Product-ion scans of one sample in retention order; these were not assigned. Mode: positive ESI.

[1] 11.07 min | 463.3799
167.073  104
185.063  107
209.078  121
219.142  123
221.147  98
222.149  107
226.952  598
227.113  98
227.146  109
240.907  98
246.199  135
249.178  115
251.162  104
264.901  98
267.156  84
270.322  101
277.232  98
282.318  121
316.266  98
321.243  90
333.265  98
351.654  112
353.803  101
359.207  109
363.246  138
364.291  132
389.292  118
460.426  129
461.277  160
461.361  544
463.377  999

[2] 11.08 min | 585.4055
162.998  69
177.098  65
197.079  234
199.113  82
209.173  73
213.111  367
213.182  83
223.061  66
226.948  95
237.148  62
267.155  115
271.122  76
279.190  67
299.184  65
301.177  67
313.120  65
329.143  66
340.358  89
354.376  79
369.261  999
370.199  67
370.270  270
371.256  112
373.231  185
397.277  66
431.303  67
461.308  65
464.884  77
473.404  66
483.331  214
484.330  65
488.307  63
519.395  76
554.092  76
582.625  123
583.415  214

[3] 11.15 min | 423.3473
134.095  54
151.046  74
167.068  103
212.102  57
223.138  73
353.272  61
353.841  50
357.166  57
365.189  60
401.150  54
402.203  60
406.241  61
420.342  120
421.315  56
421.362  38
423.345  999

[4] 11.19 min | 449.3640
96.876  9
167.068  9
174.901  10
174.930  10
177.116  12
207.135  16
211.100  9
211.794  9
214.258  14
216.024  9
226.947  35
237.146  10
242.917  12
244.936  11
249.923  9
253.139  10
261.016  10
277.171  9
301.186  13
310.886  11
318.857  11
333.843  11
360.702  11
381.298  11
383.310  10
396.899  9
398.336  15
411.306  12
418.331  9
446.287  9
446.359  9
446.784  11
447.269  16
447.345  46
447.438  10
449.361  999

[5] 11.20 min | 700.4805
121.042  91
158.963  195
163.112  113
197.078  154
226.111  95
226.950  642
228.133  99
237.167  84
255.124  91
257.139  97
267.134  90
320.149  109
321.151  111
362.922  332
369.263  124
372.211  100
381.232  113
389.232  179
397.307  86
403.247  161
405.266  88
430.909  348
447.273  111
484.333  90
498.901  167
500.329  95
501.259  90
528.326  156
529.336  104
566.886  205
588.344  144
602.409  145
641.451  104
696.519  90
698.477  117
700.475  999

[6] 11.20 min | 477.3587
139.074  127
183.062  116
226.258  157
228.241  130
228.265  95
263.127  203
265.142  198
265.173  89
267.144  106
279.156  127
281.177  116
301.217  111
305.210  106
317.147  116
319.046  122
319.234  138
322.343  97
335.249  106
336.259  108
366.966  138
385.733  97
394.381  106
408.304  95
474.418  97
475.326  203
475.385  162
475.502  95
475.810  114
477.353  999

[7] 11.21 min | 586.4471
151.126  63
183.097  71
185.130  63
207.154  78
211.098  62
213.112  162
214.113  86
226.952  117
227.085  70
239.130  117
243.952  62
255.160  74
267.156  109
283.208  105
322.351  62
323.365  66
340.359  83
341.366  152
347.137  62
359.255  62
368.393  66
369.217  105
369.260  473
370.272  164
371.235  106
374.843  71
379.923  62
388.200  62
400.224  67
414.270  62
430.918  71
483.323  64
519.366  92
544.402  75
583.579  68
586.442  999

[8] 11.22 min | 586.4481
129.108  53
154.062  61
169.086  47
178.092  47
197.073  91
209.113  81
209.149  49
213.109  93
225.196  55
241.218  52
271.317  56
283.150  47
288.156  71
320.209  47
325.261  47
340.356  228
341.236  47
341.363  81
355.241  51
363.166  66
369.257  449
370.261  60
381.301  56
383.247  52
411.301  49
416.939  50
483.332  50
484.334  50
486.323  65
486.356  53
519.362  108
529.445  53
570.969  50
583.413  98
583.576  95
586.442  999

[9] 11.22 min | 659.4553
158.962  43
199.921  46
213.108  37
223.113  47
226.949  41
228.103  38
235.127  46
241.109  45
245.150  51
252.873  100
303.154  46
340.365  42
341.229  278
342.234  90
343.231  69
354.885  43
398.832  41
403.243  999
404.250  240
405.243  50
417.263  64
419.275  45
453.296  45
454.284  40
456.847  74
459.284  45
485.183  41
511.281  45
513.344  49
559.357  117
560.361  67
629.411  51
656.473  42
657.387  58
657.454  107
659.448  171

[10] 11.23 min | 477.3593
167.067  67
197.042  83
211.050  93
226.949  124
236.169  88
242.933  136
256.302  102
261.072  86
265.180  229
267.150  88
270.972  79
280.194  86
335.256  157
336.283  138
361.825  114
403.244  83
420.882  102
436.363  86
437.003  122
454.937  88
474.089  91
474.304  98
475.100  81
475.325  69
475.389  203
475.472  83
477.355  999

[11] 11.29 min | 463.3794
90.978  22
128.959  22
130.162  20
134.095  22
149.056  23
158.964  79
165.093  25
173.824  24
193.085  26
226.950  196
245.148  28
255.132  19
255.912  23
256.970  25
260.896  19
292.159  20
316.245  19
317.211  22
317.303  23
321.265  24
328.876  22
352.812  20
363.262  27
375.310  20
383.150  20
389.309  20
394.168  20
401.337  34
403.352  23
407.368  23
410.903  24
412.927  20
454.450  26
460.410  21
461.361  143
463.375  999

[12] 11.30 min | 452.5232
109.999  60
181.088  62
189.023  66
213.053  57
213.106  97
223.132  62
226.246  57
228.262  54
239.124  40
242.281  57
252.880  57
256.299  99
257.308  57
261.015  75
336.835  62
343.129  59
371.046  60
389.358  55
414.270  55
435.471  57
440.068  77
449.366  106
450.264  60
450.362  119
452.519  999

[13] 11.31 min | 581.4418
153.050  70
168.016  65
168.088  69
197.098  117
209.113  103
226.950  68
237.109  66
239.127  145
257.273  68
268.300  73
273.183  65
281.171  94
289.181  65
294.171  83
297.209  77
335.248  91
340.355  166
341.359  89
364.257  97
369.262  585
370.274  125
377.310  65
379.917  75
395.274  86
395.305  93
397.292  999
398.295  433
399.295  76
401.231  117
481.348  177
482.354  104
483.326  205
492.556  84
579.365  114
579.418  101
579.608  86

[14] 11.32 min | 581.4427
99.080  48
182.104  38
185.106  44
193.120  40
213.116  54
222.113  40
239.122  50
251.148  50
267.147  46
269.135  63
271.317  38
277.102  40
306.167  44
306.897  44
309.138  38
311.924  65
340.354  170
341.359  86
361.201  39
363.250  49
369.262  251
383.279  47
395.295  44
397.292  999
398.294  184
399.224  135
399.300  65
411.241  38
471.208  38
481.346  80
482.353  60
483.324  75
483.364  58
484.373  44
578.389  46
579.408  163

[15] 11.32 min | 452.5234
139.037  67
152.082  63
180.986  54
183.099  61
200.237  61
207.133  96
213.108  53
226.951  49
228.263  54
242.283  54
256.293  54
259.026  49
353.219  47
353.264  61
405.915  52
411.326  49
423.361  49
449.357  331
450.203  39
450.358  353
452.519  999

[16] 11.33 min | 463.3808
149.056  238
151.085  238
158.963  367
185.138  299
191.070  292
192.075  333
193.076  177
215.892  279
226.950  564
226.986  245
242.279  272
247.165  265
251.161  320
317.235  258
335.251  251
376.316  299
381.302  265
401.328  245
443.775  292
461.279  326
461.359  999

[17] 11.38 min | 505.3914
113.133  250
163.071  250
184.889  534
200.947  243
217.923  264
225.277  285
233.013  236
237.136  291
239.089  278
252.876  291
253.884  229
270.318  305
271.324  361
281.124  264
294.676  243
305.171  278
320.866  507
330.244  243
361.276  312
363.246  264
371.159  354
375.351  250
388.831  285
388.863  236
395.314  257
436.442  291
438.182  285
456.837  243
461.340  264
492.832  271
502.381  264
502.917  285
503.317  243
503.405  999
503.530  285

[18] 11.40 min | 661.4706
137.075  37
184.889  48
226.948  55
235.140  38
252.882  53
258.100  38
281.125  49
309.197  39
317.218  39
341.232  245
342.234  65
345.195  51
375.340  40
388.879  38
392.206  39
403.245  999
404.250  288
405.298  38
406.250  51
417.265  39
423.304  47
425.317  44
444.458  39
449.303  80
456.833  55
465.336  41
475.338  42
483.335  42
515.374  53
524.824  47
559.362  137
560.368  69
657.471  42
658.502  43
659.455  127
659.769  40

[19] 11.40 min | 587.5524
158.962  76
171.076  81
183.062  85
209.115  94
213.115  170
215.118  78
221.105  72
226.953  74
230.928  76
244.136  74
244.160  81
252.870  72
253.142  88
259.121  79
269.308  90
281.908  79
283.318  76
289.215  126
309.208  72
325.251  72
348.161  106
361.239  92
369.265  501
372.277  74
373.193  72
373.234  72
387.258  74
391.151  87
399.218  72
403.245  79
406.284  72
419.158  78
484.343  83
522.158  90
585.406  164
587.547  999

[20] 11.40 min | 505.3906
167.068  496
184.890  999
204.046  282
221.191  248
235.136  248
236.187  282
249.178  255
256.297  365
257.265  275
260.179  255
262.187  248
270.312  331
271.311  255
284.293  241
291.165  289
291.236  262
320.866  379
337.244  282
373.222  317
388.853  282
389.865  289
394.294  282
399.238  420
425.321  262
443.377  275
445.323  331
462.397  255
479.244  358
490.520  241
501.549  289
502.231  241
503.186  331
503.402  544
503.452  413
503.825  344

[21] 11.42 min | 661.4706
205.107  33
226.948  41
252.882  25
299.147  25
341.230  145
342.235  59
345.203  49
362.925  35
369.271  27
375.249  30
388.854  28
389.224  24
403.247  999
404.250  316
405.248  33
441.832  20
456.836  41
479.340  27
495.570  22
524.830  29
559.362  136
560.365  76
561.375  47
593.437  23
657.460  21
658.475  30
659.359  22
659.456  49
661.463  329

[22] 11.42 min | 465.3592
121.034  55
149.058  39
158.964  105
192.079  48
193.085  56
226.952  138
227.956  46
235.097  57
242.284  46
243.300  61
293.174  51
294.940  47
326.877  47
352.793  49
386.325  52
423.143  40
462.404  44
462.501  49
463.182  53
463.285  52
463.376  261
463.448  34
463.501  56
465.358  999

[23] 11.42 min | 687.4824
127.025  69
226.950  171
227.956  83
230.074  62
243.940  64
267.154  59
267.200  54
274.188  63
277.182  57
279.181  58
307.223  67
308.222  54
334.014  59
362.935  80
373.235  63
374.335  63
375.247  80
389.238  70
401.224  76
403.246  999
404.248  376
404.293  59
405.259  84
459.270  55
485.255  55
503.309  148
545.397  63
546.388  84
585.375  81
586.382  64
587.401  67
588.398  80
589.410  55
685.436  536
685.512  89
687.477  398

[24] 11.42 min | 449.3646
167.112  115
174.938  129
178.979  145
226.957  181
242.922  168
243.942  96
259.026  115
261.022  175
291.250  152
292.229  139
334.116  129
362.303  139
376.719  152
377.298  132
381.297  139
389.343  145
431.220  198
442.950  115
447.344  448
447.378  392
449.361  999

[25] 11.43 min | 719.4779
139.037  70
171.116  87
179.080  84
201.145  70
203.081  84
222.152  68
226.951  268
229.085  88
277.165  84
313.158  79
329.205  68
362.927  88
389.232  104
403.248  999
404.248  209
407.244  107
421.158  73
433.327  78
447.904  191
466.534  81
493.559  68
507.231  70
509.606  79
566.913  84
577.329  76
587.401  74
591.412  76
617.399  87
715.947  93
716.428  105
716.792  140
717.290  70
717.454  79
717.488  133
717.811  96
719.470  313

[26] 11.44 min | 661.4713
226.956  25
341.229  73
389.231  20
403.247  999
404.250  259
405.257  32
456.839  32
524.836  27
559.360  118
560.365  34
561.379  61
562.374  23
658.504  37
659.471  53
661.466  359

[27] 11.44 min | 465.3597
90.976  39
107.965  33
111.001  36
150.057  36
158.965  64
167.063  38
226.954  70
241.231  35
281.209  31
282.320  39
292.775  36
293.176  31
352.409  37
363.187  36
363.286  34
389.328  40
397.126  36
422.319  30
423.379  34
435.239  32
462.425  30
463.288  36
463.378  145
463.510  32
465.356  999

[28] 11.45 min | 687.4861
183.049  37
226.952  119
241.058  36
245.111  36
257.114  38
263.120  34
298.155  37
307.227  47
308.230  39
316.117  46
349.190  41
361.100  34
370.116  45
375.256  41
376.329  37
389.225  55
402.271  37
403.247  999
404.251  199
405.257  47
420.890  45
446.358  35
474.296  35
476.303  57
492.296  35
545.350  42
545.385  50
579.381  35
585.373  42
587.391  80
588.388  38
588.517  34
648.887  37
684.977  34
685.436  250
687.484  221

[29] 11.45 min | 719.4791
133.069  67
147.083  71
158.965  76
183.076  60
226.953  73
239.088  67
263.160  70
296.172  65
299.149  71
302.231  62
347.248  73
353.355  65
361.180  69
362.925  114
363.320  69
375.245  88
379.921  66
389.186  60
397.287  82
401.242  111
403.247  999
404.253  330
411.220  66
425.339  71
492.300  62
494.276  77
523.265  60
616.326  81
651.441  82
652.893  80
716.512  65
716.722  65
716.812  98
717.507  161
717.802  67
719.484  185

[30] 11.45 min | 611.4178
125.025  131
142.046  118
152.186  100
181.078  93
209.116  999
213.106  122
223.132  106
225.109  117
237.048  93
237.109  133
237.145  145
239.124  136
281.136  109
299.150  106
300.149  99
310.228  117
313.243  97
325.195  136
337.199  181
341.228  221
353.196  104
355.219  115
369.263  425
370.269  145
383.161  120
395.240  117
395.275  99
397.185  152
451.313  102
511.368  111
608.640  140
608.679  95
609.227  108
609.417  118
609.470  178
611.417  133

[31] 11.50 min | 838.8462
139.079  105
146.123  107
158.963  253
172.114  88
213.108  96
222.083  92
226.950  999
239.120  101
249.108  119
267.118  96
281.174  165
294.941  136
295.099  107
310.170  94
324.070  96
331.069  90
362.924  249
366.127  92
389.231  111
391.118  111
397.108  94
409.254  90
430.916  253
451.276  94
488.784  94
498.903  115
566.885  314
567.285  96
626.343  92
634.863  119
702.861  272
703.864  119
728.943  92
741.480  113
807.478  92
835.360  105

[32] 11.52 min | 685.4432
157.051  96
168.093  123
178.090  88
179.103  98
191.098  102
211.097  96
224.141  94
226.953  223
237.109  125
253.152  96
257.081  92
267.144  106
283.116  92
297.145  104
323.156  102
330.256  94
332.277  94
337.180  94
385.222  98
389.228  90
400.225  100
403.247  999
404.254  244
428.311  115
440.314  104
457.281  96
460.248  94
470.315  94
504.297  113
545.374  149
583.355  98
585.363  145
587.399  151
652.403  100
682.522  92
683.241  90

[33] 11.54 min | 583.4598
109.022  20
223.131  20
226.953  43
239.125  24
307.258  27
340.357  107
341.360  57
367.221  20
367.281  21
369.257  29
379.914  22
397.293  999
398.295  192
399.296  31
447.900  29
452.369  24
481.349  168
483.367  41
580.607  26
581.435  167

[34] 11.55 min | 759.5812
162.053  60
195.063  61
200.959  65
212.090  60
216.924  73
218.921  63
226.950  163
229.192  66
247.102  57
261.153  54
330.205  63
346.792  54
375.278  56
377.189  60
383.170  79
383.259  54
384.166  68
385.268  54
403.243  144
404.246  75
430.930  55
447.273  57
452.166  57
489.288  68
518.319  119
521.302  55
535.324  115
537.353  105
647.450  405
648.446  185
650.460  56
697.470  60
757.419  55
757.482  71
757.535  69
759.573  999

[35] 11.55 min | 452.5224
135.043  84
160.113  48
177.095  68
185.082  51
197.073  48
214.249  67
219.852  55
226.256  51
228.271  51
243.297  49
251.126  64
255.291  59
259.279  43
318.907  57
366.409  69
381.302  71
413.269  60
449.360  137
450.362  47
452.518  999

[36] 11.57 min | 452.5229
197.078  57
210.140  51
214.252  58
216.917  73
225.151  49
243.290  54
256.287  69
369.293  86
409.302  44
449.359  126
450.318  54
450.369  91
452.518  999

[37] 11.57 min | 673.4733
165.088  119
195.063  94
205.113  115
226.954  121
265.964  92
304.148  211
305.155  103
318.864  90
329.207  160
333.199  96
341.226  131
350.098  98
355.243  152
375.216  92
389.224  269
395.235  127
403.245  999
404.246  320
405.254  148
417.273  90
418.254  142
420.250  94
430.271  140
432.290  100
459.234  117
459.269  301
460.311  109
475.265  90
494.557  152
498.904  127
521.825  100
571.368  105
573.381  133
575.273  90
602.443  111
673.464  365

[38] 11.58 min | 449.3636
63.084  90
107.964  95
149.022  97
159.965  102
167.065  192
219.917  147
243.940  87
252.876  100
259.022  90
263.167  90
265.215  87
269.220  92
305.808  92
347.310  85
352.261  142
352.800  87
446.362  77
446.462  97
446.773  102
447.213  105
447.344  240
449.360  999

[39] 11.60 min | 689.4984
136.116  70
207.102  70
209.109  83
214.155  67
251.044  63
276.131  62
278.269  71
279.094  71
305.311  67
327.170  78
335.222  67
350.363  63
351.138  78
357.240  74
365.282  76
374.303  73
382.698  67
403.245  999
404.248  330
405.256  81
417.314  78
420.787  66
420.881  88
473.282  131
476.307  81
503.298  77
504.405  70
545.383  74
546.378  78
587.390  81
589.401  130
626.457  63
633.628  64
686.437  81
687.478  141
689.491  281

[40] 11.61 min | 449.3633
90.978  557
92.990  293
158.959  293
188.982  335
190.965  293
226.955  642
242.276  264
242.921  442
243.936  250
245.791  278
261.019  271
331.178  385
341.328  257
350.809  178
446.786  364
447.335  806
447.377  820
449.364  999

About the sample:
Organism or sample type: Cyanobacteria
MS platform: maXis
Preparation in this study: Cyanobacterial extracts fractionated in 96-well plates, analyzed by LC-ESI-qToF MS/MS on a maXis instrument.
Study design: A library of chromatographic fractions from cyanobacteria collections was profiled by LC-MS/MS for molecular networking and natural product discovery. Runs are plate-well fractions plus DMSO and solvent blanks; no treatment comparison is designed.
Sample: method: LC-ESI-qToF MS/MS, maXis
Data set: Cyanobacteria
MassIVE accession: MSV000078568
